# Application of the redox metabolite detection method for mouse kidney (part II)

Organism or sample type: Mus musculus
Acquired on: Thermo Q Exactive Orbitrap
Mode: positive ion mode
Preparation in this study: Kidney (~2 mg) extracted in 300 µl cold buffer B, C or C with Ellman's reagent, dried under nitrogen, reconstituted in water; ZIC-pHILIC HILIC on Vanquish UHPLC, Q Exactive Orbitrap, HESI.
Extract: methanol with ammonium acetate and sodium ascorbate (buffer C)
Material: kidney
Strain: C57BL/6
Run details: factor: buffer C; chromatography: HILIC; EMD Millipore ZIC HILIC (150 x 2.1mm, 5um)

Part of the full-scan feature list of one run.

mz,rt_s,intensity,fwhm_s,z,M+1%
318.166,402,7.0e5,16,1,15
340.187,402,1.4e5,16,-,-
340.148,402,1.3e5,15,-,-
160.043,402,1.2e5,53,-,-
178.035,402,8.1e4,39,-,-
256.129,404,2.1e5,18,-,-
247.042,404,1.3e5,19,-,-
306.118,404,1.2e5,16,-,-
236.149,404,9.4e4,18,-,-
231.134,404,8.8e4,15,-,-
224.113,405,6.3e5,25,-,-
229.154,405,6.1e5,21,1,11
339.264,405,2.8e5,142,-,-
245.161,405,2.2e5,21,-,-
264.053,405,1.2e5,13,-,-
264.180,405,1.1e5,12,-,-
358.198,405,7.7e4,59,-,-
158.027,405,7.7e4,21,-,-
301.175,405,7.0e4,22,-,-
374.106,405,7.0e4,12,-,-
190.107,407,7.2e5,155,-,-
187.108,407,3.5e5,22,-,-
274.128,407,3.3e5,13,-,-
319.186,407,3.1e5,13,-,-
451.007,407,2.7e5,15,-,-
404.153,407,2.2e5,13,-,-
297.144,407,1.5e5,24,-,-
352.124,407,1.3e5,16,-,-
190.972,407,1.1e5,16,-,-
173.092,407,1.1e5,21,-,-
425.213,407,1.0e5,19,-,-
187.071,407,9.5e4,18,-,-
466.981,407,9.4e4,10,-,-
389.031,407,8.3e4,13,-,-
340.972,407,8.3e4,13,-,-
263.124,407,7.5e4,12,-,-
296.110,407,7.4e4,12,-,-
146.027,408,5.1e5,50,-,-
174.998,408,4.7e5,18,-,-
267.058,408,3.4e5,16,-,-
308.124,408,2.3e5,15,-,-
220.118,408,1.8e5,21,-,-
206.066,408,1.2e5,42,-,-
358.186,408,1.2e5,16,-,-
246.094,408,1.1e5,27,-,-
209.059,408,1.1e5,25,-,-
294.181,408,8.5e4,16,-,-
170.165,408,7.6e4,44,-,-
299.100,408,7.5e4,15,-,-
282.083,410,1.1e6,16,1,12
204.134,410,8.2e5,21,1,9
239.139,410,7.2e5,161,-,-
273.052,410,5.3e5,15,-,-
175.023,410,2.8e5,18,-,-
182.048,410,2.7e5,15,-,-
245.077,410,2.2e5,19,-,-
292.175,410,1.8e5,34,-,-
198.098,410,1.7e5,15,-,-
382.171,410,1.2e5,16,-,-
319.223,410,1.2e5,15,-,-
165.091,410,1.1e5,18,-,-
459.198,410,1.1e5,15,-,-
189.123,410,1.0e5,21,-,-
166.107,410,9.7e4,45,-,-
352.142,410,8.9e4,12,-,-
154.050,410,7.6e4,7,-,-
244.129,410,7.4e4,9,-,-
317.171,410,7.4e4,48,-,-
214.191,410,7.2e4,18,-,-
120.065,411,9.2e5,7,-,-
153.041,411,7.3e5,18,-,-
185.165,411,2.1e5,27,-,-
182.102,411,1.6e5,24,-,-
289.025,411,1.5e5,15,-,-
126.055,411,1.4e5,47,-,-
197.005,411,1.2e5,18,-,-
143.107,411,1.0e5,83,-,-
367.143,411,1.0e5,18,-,-
631.123,411,9.7e4,7,-,-
191.111,411,9.0e4,77,-,-
160.133,411,8.0e4,33,-,-
227.139,411,7.9e4,24,-,-
364.154,411,7.3e4,13,-,-
176.038,412,1.5e5,28,-,-
217.082,412,1.3e5,21,-,-
187.058,412,1.2e5,19,-,-
357.213,412,1.2e5,24,-,-
220.129,412,1.0e5,15,-,-
286.104,412,9.5e4,50,-,-
188.128,414,9.0e5,21,1,9
200.068,414,3.2e5,21,-,-
244.111,414,2.1e5,19,-,-
216.030,414,1.8e5,16,-,-
238.111,414,9.8e4,36,-,-
351.007,414,8.6e4,10,-,-
254.969,414,8.1e4,16,-,-
153.091,414,7.7e4,65,-,-
180.069,414,7.1e4,10,-,-
257.074,415,2.1e5,22,-,-
280.150,415,2.0e5,21,-,-
197.053,415,1.9e5,18,-,-
412.983,415,1.6e5,13,-,-
160.097,417,7.5e5,19,1,10
98.984,417,1.5e5,21,-,-
200.122,417,1.2e5,15,-,-
149.117,417,8.7e4,85,-,-
344.229,417,8.7e4,16,-,-
235.092,417,8.6e4,15,-,-
294.227,417,7.0e4,21,-,-
176.992,418,8.6e5,19,-,-
170.084,418,5.9e5,6,-,-
304.102,418,2.7e5,18,-,-
272.089,418,2.5e5,16,-,-
170.082,418,1.7e5,9,-,-
170.104,418,1.2e5,6,-,-
352.977,418,1.0e5,13,-,-
291.118,418,8.7e4,6,-,-
175.071,420,7.5e5,18,-,-
172.037,420,6.1e5,18,-,-
250.038,420,3.8e5,18,-,-
158.045,420,3.5e5,16,-,-
182.190,420,2.9e5,50,-,-
456.163,420,2.2e5,13,-,-
243.170,420,1.4e5,18,-,-
170.117,420,1.3e5,21,-,-
234.134,420,1.1e5,30,-,-
214.948,420,1.1e5,15,-,-
374.959,420,1.0e5,12,-,-
246.060,420,8.3e4,16,-,-
84.081,420,8.1e4,18,-,-
199.096,420,7.5e4,15,-,-
198.974,421,4.9e5,18,-,-
158.154,421,3.1e5,105,-,-
302.160,421,3.0e5,18,-,-
230.139,421,1.9e5,27,-,-
126.102,421,1.6e5,24,-,-
198.124,421,1.4e5,19,-,-
318.154,421,1.3e5,19,-,-
150.112,421,1.1e5,89,-,-
228.050,421,9.5e4,19,-,-
244.118,421,9.2e4,37,-,-
356.218,421,8.4e4,18,-,-
203.139,421,8.0e4,19,-,-
317.149,421,7.2e4,34,-,-
81.045,423,1.4e5,19,-,-
200.184,423,8.0e4,90,-,-
277.103,423,8.0e4,15,-,-
182.022,423,7.5e4,13,-,-
307.140,423,7.2e4,12,-,-
177.087,424,9.7e5,19,1,8
395.097,424,9.0e5,15,1,17
267.038,424,7.6e5,21,1,10
96.068,424,1.9e5,18,-,-
168.066,424,1.8e5,52,-,-
118.082,424,1.8e5,18,-,-
77.091,424,1.5e5,16,-,-
129.102,424,1.3e5,21,-,-
616.176,424,1.2e5,43,-,-
196.097,424,1.2e5,22,-,-
250.086,424,8.2e4,45,-,-
84.044,424,7.3e4,19,-,-
124.100,426,1.1e6,18,-,-
170.086,426,8.7e5,15,-,-
166.072,426,6.3e5,40,-,-
192.074,426,4.7e5,16,-,-
288.203,426,3.6e5,28,-,-
216.123,426,3.2e5,39,-,-
222.043,426,3.1e5,22,-,-
217.118,426,3.0e5,36,-,-
125.071,426,2.8e5,98,-,-
309.129,426,2.5e5,24,-,-
311.164,426,2.1e5,99,-,-
170.151,426,2.0e5,18,-,-
109.076,426,1.7e5,21,-,-
230.066,426,1.5e5,21,-,-
118.083,426,1.4e5,15,-,-
287.160,426,1.3e5,19,-,-
74.097,426,1.1e5,12,-,-
222.145,426,1.0e5,18,-,-
121.966,426,8.2e4,48,-,-
339.176,426,8.0e4,13,-,-
248.070,426,8.0e4,15,-,-
176.092,427,1.0e6,18,1,7
252.159,427,1.1e5,76,-,-
199.069,427,1.0e5,16,-,-
196.001,427,9.1e4,16,-,-
463.147,427,8.3e4,65,-,-
303.155,427,7.9e4,31,-,-
371.315,429,9.9e4,85,-,-
299.160,429,9.6e4,18,-,-
282.050,429,9.3e4,16,-,-
223.049,429,8.9e4,18,-,-
332.170,430,3.4e5,21,-,-
306.181,430,2.2e5,18,-,-
452.176,430,1.1e5,18,-,-
128.953,430,1.1e5,50,-,-
260.160,430,8.9e4,19,-,-
322.055,432,6.5e5,21,1,12
217.154,432,6.1e5,18,-,-
266.076,432,4.1e5,15,-,-
